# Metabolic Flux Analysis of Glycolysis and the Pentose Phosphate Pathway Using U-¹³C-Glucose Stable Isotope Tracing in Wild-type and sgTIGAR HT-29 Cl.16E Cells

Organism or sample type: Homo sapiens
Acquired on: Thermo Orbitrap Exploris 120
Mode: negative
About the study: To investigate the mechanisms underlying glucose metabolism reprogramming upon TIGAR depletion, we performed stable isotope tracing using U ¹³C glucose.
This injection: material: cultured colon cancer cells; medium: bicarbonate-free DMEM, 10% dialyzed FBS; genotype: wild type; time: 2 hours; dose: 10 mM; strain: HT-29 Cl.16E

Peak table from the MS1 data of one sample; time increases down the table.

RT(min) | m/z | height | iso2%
5.96 | 146.966 | 2.9e5 | -
5.96 | 364.961 | 2.5e5 | -
5.96 | 327.070 | 1.9e5 | -
5.97 | 168.043 | 4.8e5 | -
5.97 | 116.929 | 4.5e5 | -
5.97 | 362.051 | 2.8e5 | -
5.97 | 178.973 | 3.3e5 | -
5.98 | 118.014 | 9.6e5 | -
5.98 | 201.026 | 1.6e6 | -
5.98 | 112.052 | 1.0e6 | -
5.98 | 122.985 | 2.4e5 | -
5.98 | 605.043 | 2.0e5 | -
5.99 | 89.024 | 9.6e5 | -
5.99 | 583.061 | 3.3e5 | -
5.99 | 197.040 | 3.1e5 | -
5.99 | 766.127 | 2.3e5 | -
5.99 | 788.109 | 1.8e5 | -
5.99 | 111.009 | 1.4e6 | -
5.99 | 387.117 | 5.9e5 | -
5.99 | 145.062 | 3.6e5 | -
5.99 | 120.013 | 2.8e5 | -
6.00 | 169.047 | 1.1e6 | -
6.00 | 668.150 | 3.3e5 | -
6.00 | 744.145 | 2.3e5 | -
6.00 | 122.985 | 8.6e5 | -
6.00 | 690.216 | 3.3e5 | -
6.00 | 289.033 | 2.3e5 | -
6.00 | 895.263 | 2.0e5 | -
6.00 | 146.046 | 1.9e5 | -
6.00 | 91.031 | 1.8e5 | -
6.00 | 137.028 | 9.1e5 | -
6.00 | 72.993 | 7.8e5 | -
6.00 | 829.234 | 7.0e5 | -
6.00 | 87.009 | 4.9e5 | -
6.00 | 239.017 | 4.7e5 | 13
6.00 | 119.017 | 3.8e5 | -
6.00 | 425.146 | 3.8e5 | -
6.00 | 130.087 | 3.2e5 | -
6.00 | 205.074 | 2.6e5 | -
6.01 | 145.062 | 1.5e6 | 5
6.01 | 118.014 | 1.5e6 | -
6.01 | 630.194 | 1.2e6 | -
6.01 | 202.079 | 1.1e6 | -
6.01 | 112.052 | 9.8e5 | -
6.01 | 646.168 | 9.5e5 | -
6.01 | 996.326 | 3.7e5 | -
6.01 | 192.062 | 3.2e5 | -
6.01 | 74.025 | 1.9e6 | -
6.01 | 791.278 | 1.6e6 | 8
6.01 | 171.041 | 6.2e5 | -
6.01 | 88.040 | 5.5e5 | -
6.01 | 203.087 | 5.2e5 | -
6.01 | 73.041 | 3.0e5 | -
6.01 | 92.034 | 2.0e5 | -
6.02 | 185.057 | 7.3e5 | -
6.02 | 974.344 | 5.6e5 | -
6.02 | 196.036 | 4.9e5 | -
6.02 | 201.071 | 3.1e5 | -
6.02 | 548.191 | 2.3e5 | -
6.02 | 153.031 | 2.1e5 | -
6.02 | 88.988 | 1.8e5 | -
6.02 | 111.009 | 1.7e6 | -
6.02 | 89.024 | 1.1e6 | -
6.02 | 280.036 | 1.0e6 | -
6.02 | 408.012 | 8.9e5 | 16
6.02 | 813.260 | 8.8e5 | -
6.02 | 128.035 | 5.3e5 | -
6.02 | 1012.299 | 3.5e5 | -
6.02 | 159.078 | 2.6e5 | -
6.02 | 360.528 | 2.4e5 | -
6.03 | 193.026 | 1.3e6 | -
6.03 | 243.083 | 7.4e5 | -
6.03 | 168.989 | 4.7e5 | -
6.03 | 195.033 | 4.4e5 | -
6.03 | 851.216 | 3.9e5 | -
6.03 | 731.257 | 3.2e5 | -
6.03 | 631.197 | 2.4e5 | -
6.03 | 463.102 | 1.9e5 | -
6.03 | 102.056 | 2.5e5 | -
6.04 | 933.219 | 1.8e5 | -
6.04 | 201.026 | 1.8e6 | -
6.04 | 112.052 | 1.0e6 | -
6.04 | 175.036 | 5.0e5 | -
6.05 | 137.028 | 8.7e5 | -
6.05 | 88.040 | 6.9e5 | 11
6.05 | 73.021 | 5.2e5 | -
6.05 | 195.033 | 5.0e5 | -
6.05 | 246.073 | 3.0e5 | -
6.05 | 147.030 | 2.0e5 | -
6.05 | 118.014 | 1.2e6 | -
6.05 | 712.197 | 5.5e5 | 6
6.05 | 728.171 | 3.7e5 | -
6.05 | 119.017 | 3.2e5 | -
6.05 | 480.982 | 2.8e5 | -
6.05 | 562.972 | 2.0e5 | -
6.05 | 177.043 | 1.8e5 | -
6.06 | 89.024 | 8.3e5 | -
6.06 | 327.070 | 1.8e5 | -
6.06 | 529.131 | 5.9e5 | -
6.06 | 154.062 | 3.4e5 | -
6.06 | 545.105 | 3.4e5 | -
6.06 | 750.153 | 3.2e5 | -
6.07 | 204.988 | 2.4e5 | -
6.07 | 133.011 | 2.0e5 | -
6.08 | 178.973 | 3.3e5 | -
6.08 | 119.017 | 2.6e5 | -
6.08 | 112.052 | 9.4e5 | -
6.09 | 196.036 | 3.3e5 | -
6.09 | 536.069 | 1.9e5 | -
6.09 | 259.022 | 1.3e6 | 2
6.10 | 112.052 | 8.7e5 | -
6.10 | 567.087 | 3.3e5 | -
6.10 | 122.985 | 3.5e5 | -
6.10 | 551.113 | 2.4e5 | -
6.11 | 117.010 | 1.7e6 | -
6.11 | 116.929 | 4.7e5 | -
6.11 | 489.994 | 2.4e5 | -
6.11 | 118.014 | 6.4e5 | -
6.11 | 88.040 | 2.8e5 | -
6.12 | 195.033 | 3.3e5 | -
6.13 | 116.929 | 4.5e5 | -
6.13 | 282.958 | 1.7e5 | -
6.13 | 319.044 | 3.0e5 | -
6.13 | 264.039 | 2.0e5 | -
6.13 | 203.015 | 1.9e5 | -
6.14 | 113.015 | 5.2e5 | -
6.14 | 134.895 | 3.2e5 | -
6.14 | 349.054 | 2.5e5 | -
6.14 | 112.012 | 8.8e5 | -
6.14 | 112.052 | 8.4e5 | -
6.14 | 289.115 | 2.5e5 | -
6.14 | 88.040 | 2.3e5 | -
6.14 | 271.105 | 1.8e5 | -
6.15 | 196.036 | 1.2e6 | -
6.15 | 197.040 | 8.8e5 | -
6.15 | 173.009 | 6.8e5 | 23
6.15 | 516.107 | 6.1e5 | 14
6.15 | 236.988 | 4.9e5 | -
6.15 | 116.026 | 3.9e5 | -
6.15 | 114.019 | 3.9e5 | -
6.15 | 129.019 | 3.2e5 | -
6.15 | 98.956 | 1.8e5 | -
6.15 | 439.096 | 2.2e5 | 15
6.16 | 363.010 | 3.9e5 | -
6.16 | 275.008 | 2.5e5 | -
6.16 | 97.959 | 3.6e5 | -
6.17 | 259.839 | 1.5e6 | -
6.17 | 196.923 | 1.3e6 | -
6.17 | 134.895 | 5.3e5 | -
6.17 | 377.994 | 5.0e5 | -
6.17 | 295.894 | 3.9e5 | 24
6.17 | 176.917 | 3.2e5 | -
6.17 | 118.942 | 2.3e5 | -
6.17 | 236.884 | 1.8e5 | -
6.17 | 216.909 | 1.8e6 | -
6.17 | 196.885 | 8.6e5 | -
6.17 | 179.883 | 8.2e5 | -
6.17 | 168.989 | 4.3e5 | -
6.17 | 336.859 | 3.4e5 | -
6.17 | 195.927 | 2.9e5 | -
6.17 | 617.891 | 2.6e5 | -
6.17 | 456.808 | 2.5e5 | -
6.17 | 79.957 | 2.4e5 | -
6.17 | 260.873 | 2.4e5 | -
6.17 | 136.892 | 2.3e5 | -
6.17 | 519.924 | 2.2e5 | -
6.17 | 196.932 | 2.2e5 | -
6.17 | 260.840 | 1.8e5 | -
6.18 | 174.937 | 1.1e6 | -
6.18 | 116.929 | 6.6e5 | -
6.18 | 249.038 | 6.4e5 | -
6.18 | 134.895 | 5.9e5 | -
6.18 | 243.018 | 4.0e5 | -
6.18 | 196.895 | 3.8e5 | -
6.18 | 200.945 | 2.9e5 | -
6.18 | 146.046 | 2.4e5 | -
6.18 | 252.915 | 2.3e5 | -
6.18 | 297.000 | 2.1e5 | -
6.19 | 294.993 | 8.1e5 | -
6.19 | 116.026 | 3.9e5 | -
6.19 | 593.092 | 2.8e5 | -
6.19 | 293.997 | 2.0e5 | -
6.19 | 594.095 | 1.4e6 | 5
6.19 | 196.036 | 1.1e6 | -
6.19 | 588.075 | 8.6e5 | 5
6.19 | 112.012 | 8.3e5 | -
6.19 | 146.046 | 7.8e5 | -
6.19 | 113.016 | 6.6e5 | -
6.19 | 173.009 | 5.8e5 | -
6.19 | 236.988 | 5.5e5 | -
6.19 | 115.022 | 4.4e5 | -
6.19 | 599.112 | 4.1e5 | -
6.19 | 114.019 | 3.6e5 | -
6.19 | 129.019 | 2.7e5 | -
6.20 | 96.970 | 1.6e6 | -
6.20 | 136.024 | 1.1e6 | -
6.20 | 117.010 | 8.5e5 | -
6.20 | 89.024 | 4.8e5 | -
6.20 | 146.966 | 2.7e5 | -
6.20 | 88.040 | 1.9e5 | -
6.21 | 282.958 | 2.0e5 | -
6.21 | 447.063 | 1.7e5 | -
6.22 | 195.033 | 6.6e5 | -
6.22 | 241.060 | 6.0e5 | -
6.22 | 647.916 | 2.6e5 | -
6.22 | 631.942 | 2.0e5 | -
6.23 | 211.001 | 4.1e5 | -
6.23 | 275.008 | 1.9e5 | -
6.23 | 135.051 | 1.3e6 | -
6.23 | 216.018 | 2.3e5 | -
6.23 | 174.937 | 1.9e5 | -
6.23 | 313.995 | 1.9e5 | -
6.24 | 549.940 | 1.0e6 | -
6.24 | 711.023 | 5.6e5 | 18
6.24 | 203.030 | 2.8e5 | -
6.24 | 550.985 | 2.0e5 | -
6.24 | 408.012 | 2.0e5 | -
6.24 | 96.970 | 1.3e6 | -
6.24 | 203.023 | 1.2e6 | -
6.24 | 187.996 | 1.1e6 | -
6.24 | 196.036 | 7.3e5 | -
6.24 | 538.948 | 6.1e5 | -
6.24 | 541.958 | 5.1e5 | -
6.24 | 308.978 | 3.7e5 | -
6.24 | 158.939 | 2.9e5 | -
6.24 | 535.947 | 2.8e5 | -
6.24 | 157.036 | 2.8e5 | -
6.24 | 716.040 | 2.6e5 | -
6.24 | 430.035 | 2.1e5 | -
6.24 | 547.944 | 2.1e5 | -
6.24 | 184.986 | 1.9e5 | -
6.24 | 158.924 | 1.9e5 | -
6.24 | 218.013 | 1.9e5 | -
6.24 | 807.944 | 1.7e5 | -
6.24 | 508.998 | 1.8e6 | -
6.24 | 609.961 | 1.8e6 | -
6.24 | 510.002 | 1.5e6 | -
6.24 | 783.964 | 1.2e6 | -
6.24 | 781.456 | 1.1e6 | -
6.24 | 266.982 | 9.4e5 | -
6.24 | 794.951 | 8.2e5 | -
6.24 | 565.955 | 7.6e5 | -
6.24 | 236.023 | 7.6e5 | -
6.24 | 614.978 | 7.2e5 | 13
6.24 | 545.968 | 6.4e5 | -
6.24 | 792.443 | 6.3e5 | -
6.24 | 533.476 | 5.9e5 | -
6.24 | 541.457 | 4.7e5 | -
6.24 | 345.009 | 4.4e5 | -
6.24 | 508.012 | 4.1e5 | -
6.24 | 304.471 | 3.3e5 | -
6.24 | 471.019 | 3.3e5 | -
6.24 | 630.951 | 3.0e5 | -
6.24 | 135.044 | 3.0e5 | -
6.24 | 1039.970 | 2.8e5 | -
6.24 | 787.974 | 2.6e5 | -
6.24 | 447.991 | 2.5e5 | -
6.24 | 402.995 | 2.5e5 | -
6.24 | 783.460 | 2.4e5 | -
6.24 | 712.161 | 2.3e5 | -
6.24 | 429.032 | 2.3e5 | -
6.24 | 808.950 | 2.1e5 | -
6.24 | 88.040 | 2.1e5 | -
6.24 | 158.926 | 2.0e5 | -
6.24 | 302.464 | 1.8e5 | -
6.25 | 521.990 | 1.0e6 | -
6.25 | 202.026 | 1.0e6 | -
6.25 | 203.087 | 9.6e5 | -
6.25 | 625.935 | 6.4e5 | -
6.25 | 278.872 | 6.1e5 | -
6.25 | 607.924 | 5.6e5 | -
6.25 | 264.980 | 4.6e5 | -
6.25 | 265.482 | 4.5e5 | -
6.25 | 1034.952 | 4.3e5 | 31
6.25 | 296.882 | 3.8e5 | -
6.25 | 395.913 | 3.3e5 | -
6.25 | 669.970 | 3.2e5 | -
6.25 | 346.056 | 3.2e5 | -
6.25 | 260.861 | 2.9e5 | -
6.25 | 272.481 | 2.7e5 | -
6.25 | 612.940 | 2.4e5 | -
6.25 | 523.991 | 2.3e5 | -
6.25 | 689.055 | 2.2e5 | -
6.25 | 413.924 | 2.0e5 | -
6.25 | 1045.939 | 1.9e5 | -
6.25 | 168.043 | 9.5e5 | -
6.25 | 591.993 | 8.5e5 | -
6.25 | 466.002 | 8.4e5 | -
6.25 | 590.989 | 6.4e5 | -
6.25 | 786.472 | 5.1e5 | -
6.25 | 554.957 | 4.5e5 | -
6.25 | 805.941 | 4.3e5 | -
6.25 | 803.936 | 2.8e5 | -
6.25 | 396.917 | 2.2e5 | -
6.25 | 818.434 | 2.1e5 | -
6.25 | 817.435 | 2.1e5 | -
6.26 | 284.978 | 2.8e5 | -
6.26 | 808.449 | 2.4e5 | -
6.26 | 274.989 | 2.0e5 | -
6.26 | 538.455 | 2.0e5 | -
6.26 | 275.088 | 1.8e5 | -
6.26 | 266.987 | 6.6e5 | -
6.26 | 514.015 | 4.6e5 | -
6.26 | 562.906 | 4.1e5 | -
6.26 | 312.464 | 3.8e5 | -
6.26 | 235.974 | 3.3e5 | -
6.26 | 539.949 | 3.0e5 | -
6.26 | 611.958 | 2.9e5 | -
6.26 | 542.458 | 2.4e5 | -
6.26 | 314.972 | 2.4e5 | -
6.27 | 786.974 | 5.3e5 | -
6.27 | 782.958 | 3.2e5 | -
6.27 | 570.972 | 2.3e5 | -
6.27 | 467.004 | 2.2e5 | -
6.27 | 603.956 | 2.8e5 | -
6.27 | 265.148 | 2.8e5 | -
6.27 | 803.433 | 2.6e5 | -
6.28 | 217.003 | 1.9e6 | -
6.28 | 195.033 | 7.1e5 | -
6.28 | 85.029 | 2.5e5 | -
6.28 | 816.936 | 2.0e5 | -
6.28 | 481.000 | 1.8e5 | -
6.29 | 532.987 | 8.7e5 | -
6.29 | 114.019 | 2.7e5 | -
6.29 | 543.944 | 2.1e5 | -
6.29 | 796.458 | 2.0e5 | -
6.30 | 197.040 | 6.3e5 | -
6.30 | 141.017 | 1.1e6 | -
6.30 | 541.464 | 2.0e5 | -
6.31 | 196.895 | 6.9e5 | -
6.31 | 691.964 | 1.8e5 | -
6.32 | 173.009 | 5.8e5 | -
6.32 | 196.036 | 9.3e5 | -
6.32 | 528.974 | 3.9e5 | -
6.32 | 114.019 | 3.5e5 | -
6.32 | 304.061 | 2.6e5 | -
6.32 | 429.094 | 2.6e5 | -
6.32 | 538.956 | 2.0e5 | -
6.32 | 476.519 | 1.8e5 | -
6.33 | 254.991 | 1.3e6 | -
6.33 | 447.063 | 9.7e5 | 16
6.33 | 195.033 | 9.5e5 | -
6.33 | 112.012 | 8.1e5 | -
6.33 | 194.030 | 4.8e5 | -
6.33 | 387.037 | 2.2e5 | -
6.33 | 202.029 | 2.1e5 | -
6.33 | 185.057 | 1.9e5 | -
6.33 | 261.011 | 1.9e5 | -
6.33 | 247.057 | 8.1e5 | 6
6.33 | 112.052 | 7.2e5 | -
6.33 | 175.016 | 2.1e5 | -
6.33 | 625.949 | 1.8e5 | -
6.33 | 113.015 | 7.1e5 | -
6.33 | 113.036 | 3.1e5 | -
6.33 | 388.040 | 2.6e5 | -
6.33 | 88.040 | 2.2e5 | -
6.33 | 360.048 | 1.9e5 | -
6.33 | 272.089 | 1.8e5 | -
6.34 | 386.033 | 1.8e6 | -
6.34 | 197.040 | 6.9e5 | -
6.34 | 115.022 | 4.3e5 | -
6.34 | 132.030 | 2.0e5 | -
6.35 | 549.952 | 5.4e5 | -
6.35 | 294.993 | 3.7e5 | -
6.35 | 469.045 | 2.6e5 | -
6.35 | 303.083 | 1.4e6 | 5
6.35 | 88.988 | 6.7e5 | -
6.35 | 647.932 | 1.8e5 | -
6.36 | 288.950 | 4.0e5 | -
6.36 | 187.996 | 3.4e5 | -
6.36 | 554.969 | 2.5e5 | -
6.36 | 631.956 | 1.8e5 | -
6.36 | 194.030 | 4.7e5 | -
6.36 | 116.929 | 4.6e5 | -
6.36 | 115.022 | 3.7e5 | -
6.37 | 78.959 | 1.3e6 | -
6.37 | 168.989 | 4.8e5 | -
6.37 | 194.906 | 1.4e6 | -
6.37 | 317.099 | 5.1e5 | -
6.37 | 236.988 | 4.1e5 | -
6.37 | 171.911 | 3.8e5 | -
6.38 | 78.959 | 1.1e6 | -
6.39 | 134.047 | 1.1e6 | -
6.39 | 136.024 | 4.5e5 | -
6.40 | 243.062 | 2.0e5 | -
6.41 | 78.959 | 9.4e5 | -
6.41 | 275.089 | 4.9e5 | 14
6.41 | 376.043 | 4.8e5 | 16
6.41 | 398.025 | 2.9e5 | -
6.41 | 271.057 | 7.8e5 | -
6.41 | 289.068 | 1.8e5 | -
6.42 | 96.970 | 8.0e5 | -
6.42 | 134.895 | 4.8e5 | -
6.43 | 194.906 | 1.8e6 | -
6.43 | 402.011 | 1.1e6 | 3
6.43 | 141.017 | 1.9e6 | -
6.44 | 610.090 | 8.2e5 | 6
6.44 | 615.107 | 3.2e5 | 10
6.44 | 195.906 | 2.8e5 | -
6.45 | 116.929 | 7.6e5 | -
